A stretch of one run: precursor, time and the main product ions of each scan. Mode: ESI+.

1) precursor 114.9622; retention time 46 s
100.942 | 100 / 81.075 | 36 / 90.946 | 33 /
91.007 | 32 / 103.022 | 31 / 102.943 | 27 /
108.958 | 21

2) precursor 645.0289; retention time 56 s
645.025 | 100 / 418.099 | 85 / 397.021 | 79 /
334.843 | 77 / 527.828 | 67 / 552.133 | 67 /
564.786 | 67 / 550.087 | 61 / 565.563 | 61 /
600.057 | 61 / 583.662 | 59 / 622.021 | 56 /
463.909 | 54 / 495.482 | 54 / 253.857 | 51 /
451.773 | 51 / 396.954 | 46 / 516.959 | 44 /
493.398 | 41 / 535.273 | 41

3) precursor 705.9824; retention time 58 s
644.012 | 100 / 645.026 | 13 / 160.013 | 10 /
248.919 | 9 / 528.812 | 9 / 352.784 | 8 /
546.248 | 8 / 568.874 | 8 / 593.635 | 8 /
631.635 | 8 / 270.927 | 7 / 407.961 | 7 /
511.760 | 7 / 330.807 | 6 / 610.708 | 6 /
653.627 | 6 / 433.701 | 6 / 504.847 | 6 /
557.676 | 5 / 582.609 | 5 / 274.075 | 5 /
539.020 | 5 / 546.464 | 5

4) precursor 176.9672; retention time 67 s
119.048 | 100 / 112.989 | 40 / 134.942 | 39 /
116.974 | 37 / 140.993 | 29 / 135.006 | 23 /
129.946 | 22 / 128.947 | 18

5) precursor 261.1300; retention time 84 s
261.132 | 100 / 233.072 | 11 / 85.101 | 10 /
219.944 | 9 / 255.922 | 5

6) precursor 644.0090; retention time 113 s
644.010 | 100 / 641.005 | 11 / 635.865 | 10 /
504.055 | 9 / 571.471 | 8 / 315.989 | 8 /
527.208 | 7 / 535.400 | 7 / 490.432 | 7 /
393.966 | 6 / 354.412 | 6 / 478.837 | 6 /
582.006 | 6 / 514.810 | 5 / 311.948 | 5 /
497.865 | 5 / 581.267 | 5 / 485.189 | 5 /
588.844 | 4 / 641.513 | 4 / 478.956 | 4 /
556.781 | 4 / 605.644 | 4 / 635.749 | 4

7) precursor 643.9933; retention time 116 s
612.892 | 100 / 446.979 | 97 / 444.800 | 91 /
478.813 | 86 / 543.169 | 86 / 597.965 | 80 /
641.015 | 80 / 378.880 | 74 / 622.035 | 69 /
453.768 | 66 / 557.314 | 66 / 209.945 | 57 /
325.991 | 51 / 502.878 | 51

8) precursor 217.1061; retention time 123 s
194.911 | 100 / 180.966 | 95 / 88.948 | 84 /
174.955 | 84 / 213.927 | 78 / 185.907 | 73 /
131.006 | 68 / 83.050 | 65 / 208.879 | 57 /
139.074 | 54 / 170.077 | 54 / 199.949 | 49 /
189.938 | 46

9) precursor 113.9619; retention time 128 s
113.962 | 100 / 90.946 | 41 / 100.940 | 18 /
101.945 | 8 / 99.981 | 5

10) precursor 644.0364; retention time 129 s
355.069 | 100 / 641.535 | 98 / 602.017 | 88 /
157.048 | 74 / 392.758 | 69 / 396.295 | 69 /
404.332 | 64 / 635.729 | 64 / 372.014 | 62 /
363.430 | 57 / 479.551 | 57 / 557.018 | 55 /
577.023 | 55 / 232.903 | 52 / 291.744 | 52 /
514.894 | 52 / 582.004 | 52 / 616.673 | 52 /
405.040 | 50 / 320.787 | 48 / 420.149 | 48 /
364.797 | 43 / 551.070 | 43 / 576.695 | 43 /
595.856 | 40

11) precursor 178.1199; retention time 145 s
178.122 | 100 / 119.049 | 17 / 136.924 | 10 /
128.954 | 7 / 131.004 | 6 / 154.940 | 6 /
167.981 | 6 / 96.936 | 6 / 159.027 | 6 /
159.005 | 5 / 97.985 | 5 / 120.051 | 5 /
113.963 | 4 / 153.938 | 4 / 137.095 | 4

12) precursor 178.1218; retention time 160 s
178.121 | 100 / 119.049 | 37 / 94.014 | 11 /
91.051 | 9 / 148.929 | 7 / 167.024 | 6 /
172.957 | 6 / 140.995 | 4

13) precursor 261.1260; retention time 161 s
238.960 | 100 / 237.029 | 87 / 199.048 | 84 /
201.025 | 76 / 219.940 | 70 / 99.080 | 68 /
221.109 | 59

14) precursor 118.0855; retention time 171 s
118.084 | 100 / 115.046 | 6 / 100.102 | 6

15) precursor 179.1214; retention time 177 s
119.049 | 100 / 131.087 | 88 / 137.926 | 63 /
168.068 | 63 / 136.959 | 61 / 107.079 | 57 /
108.085 | 53 / 136.934 | 49 / 118.919 | 47 /
161.095 | 45 / 174.989 | 43 / 107.070 | 35

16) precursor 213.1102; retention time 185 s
213.107 | 100 / 195.118 | 16 / 131.929 | 14 /
160.984 | 12 / 149.942 | 11 / 189.012 | 11 /
170.013 | 10 / 129.919 | 8 / 125.983 | 7 /
179.003 | 7 / 173.013 | 7 / 188.928 | 7 /
177.116 | 6

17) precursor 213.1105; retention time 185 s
213.111 | 100 / 199.013 | 13 / 187.100 | 11 /
186.962 | 9 / 126.990 | 9 / 166.122 | 9 /
101.853 | 9 / 125.985 | 8 / 172.954 | 8 /
182.966 | 8 / 143.991 | 7 / 195.122 | 7 /
103.943 | 7 / 131.928 | 7 / 170.016 | 7 /
170.943 | 5

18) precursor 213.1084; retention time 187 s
213.109 | 100 / 203.035 | 10 / 124.049 | 10 /
170.954 | 9 / 195.123 | 9 / 175.052 | 8 /
89.055 | 8 / 185.929 | 6 / 172.955 | 6 /
171.035 | 5 / 93.068 | 5 / 201.039 | 5

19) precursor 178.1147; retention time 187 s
119.051 | 100 / 135.925 | 82 / 91.047 | 80 /
134.981 | 68 / 118.920 | 54 / 122.951 | 48 /
154.944 | 48 / 155.974 | 48

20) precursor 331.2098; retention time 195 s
331.213 | 100 / 227.197 | 12 / 271.891 | 8 /
260.978 | 7 / 281.908 | 7 / 329.197 | 7 /
175.110 | 7 / 264.863 | 6 / 265.898 | 6 /
118.921 | 6 / 280.004 | 6 / 263.095 | 6 /
149.134 | 6 / 233.001 | 6 / 245.046 | 6 /
199.093 | 5 / 255.059 | 5 / 327.895 | 5 /
325.220 | 4

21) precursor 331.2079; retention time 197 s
331.209 | 100 / 329.192 | 14 / 164.874 | 6 /
159.020 | 5 / 249.099 | 5 / 235.888 | 4 /
281.915 | 4 / 287.116 | 4 / 327.147 | 4 /
137.007 | 3 / 160.954 | 3 / 118.998 | 3 /
222.024 | 3 / 329.158 | 3

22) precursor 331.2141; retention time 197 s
329.192 | 100 / 109.097 | 25 / 151.142 | 25 /
260.905 | 25 / 247.835 | 24 / 273.175 | 24 /
80.944 | 19 / 154.944 | 19 / 227.067 | 19 /
251.079 | 19 / 182.996 | 18 / 235.871 | 18 /
284.171 | 17 / 259.234 | 15 / 328.885 | 15

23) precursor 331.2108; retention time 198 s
331.210 | 100 / 329.198 | 21 / 329.159 | 4 /
74.932 | 3 / 299.982 | 3 / 151.950 | 3 /
121.083 | 2 / 239.153 | 2 / 146.996 | 2 /
189.941 | 2 / 296.911 | 2 / 132.963 | 2 /
227.200 | 2 / 270.278 | 2 / 288.011 | 2 /
313.070 | 2 / 288.959 | 2 / 291.817 | 2 /
270.929 | 2

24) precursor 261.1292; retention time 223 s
261.130 | 100 / 184.965 | 10 / 202.113 | 10 /
199.931 | 8 / 201.041 | 7 / 137.179 | 7 /
250.988 | 5

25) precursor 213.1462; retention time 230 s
213.147 | 100 / 195.118 | 16 / 116.006 | 8 /
202.109 | 8 / 189.046 | 8 / 102.016 | 7 /
190.964 | 7 / 167.123 | 6 / 125.985 | 6 /
131.930 | 6 / 153.074 | 6 / 172.954 | 6 /
149.937 | 5 / 121.095 | 4

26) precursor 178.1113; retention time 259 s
119.048 | 100 / 136.932 | 30 / 162.972 | 20 /
91.052 | 19 / 116.110 | 17 / 125.916 | 16 /
136.987 | 15

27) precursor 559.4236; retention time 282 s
117.090 | 100 / 541.408 | 100 / 233.175 | 55 /
452.875 | 53 / 233.152 | 42 / 312.842 | 39 /
529.046 | 38 / 233.057 | 35 / 177.017 | 34 /
458.764 | 34 / 453.745 | 32 / 494.708 | 32 /
117.053 | 31 / 354.093 | 31 / 387.244 | 29 /
212.984 | 27 / 504.818 | 27 / 550.965 | 27 /
559.428 | 27 / 193.141 | 26 / 542.410 | 26 /
525.720 | 25 / 441.069 | 21

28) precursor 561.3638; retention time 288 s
115.959 | 100 / 438.076 | 90 / 559.366 | 85 /
99.987 | 76 / 494.285 | 71 / 123.036 | 68 /
263.053 | 68 / 555.016 | 66 / 558.782 | 66 /
515.977 | 63 / 306.757 | 61 / 528.854 | 61 /
319.071 | 59 / 482.929 | 59 / 501.064 | 59 /
559.275 | 59 / 228.933 | 56 / 231.214 | 56 /
530.958 | 56 / 221.022 | 54 / 242.284 | 54 /
477.105 | 54 / 287.952 | 51 / 202.995 | 49 /
523.117 | 46 / 469.425 | 44

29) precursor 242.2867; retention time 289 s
242.284 | 100 / 231.047 | 9 / 238.945 | 9 /
211.169 | 8 / 86.107 | 8 / 181.154 | 8 /
207.061 | 7 / 141.113 | 7 / 135.078 | 5

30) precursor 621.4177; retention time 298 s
621.418 | 100 / 540.008 | 38 / 558.017 | 19 /
290.928 | 17 / 331.955 | 16 / 269.938 | 16 /
477.987 | 15 / 393.976 | 15 / 475.995 | 15 /
245.937 | 14 / 229.919 | 14 / 415.975 | 13 /
274.931 | 12 / 455.990 | 11 / 289.942 | 10 /
413.977 | 9 / 243.941 | 8 / 247.930 | 8 /
227.926 | 8 / 204.975 | 8 / 267.938 | 8 /
287.945 | 7 / 292.924 | 7 / 311.949 | 7 /
288.934 | 7 / 309.950 | 7 / 457.979 | 7 /
329.958 | 6 / 351.959 | 5 / 228.907 | 5 /
212.915 | 5 / 333.949 | 5 / 285.951 | 5 /
349.962 | 5 / 353.953 | 4 / 411.975 | 4

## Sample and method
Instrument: maXis
Study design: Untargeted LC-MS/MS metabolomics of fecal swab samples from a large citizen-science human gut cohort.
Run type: blank
Title: AmericanGut3K dataset
Repository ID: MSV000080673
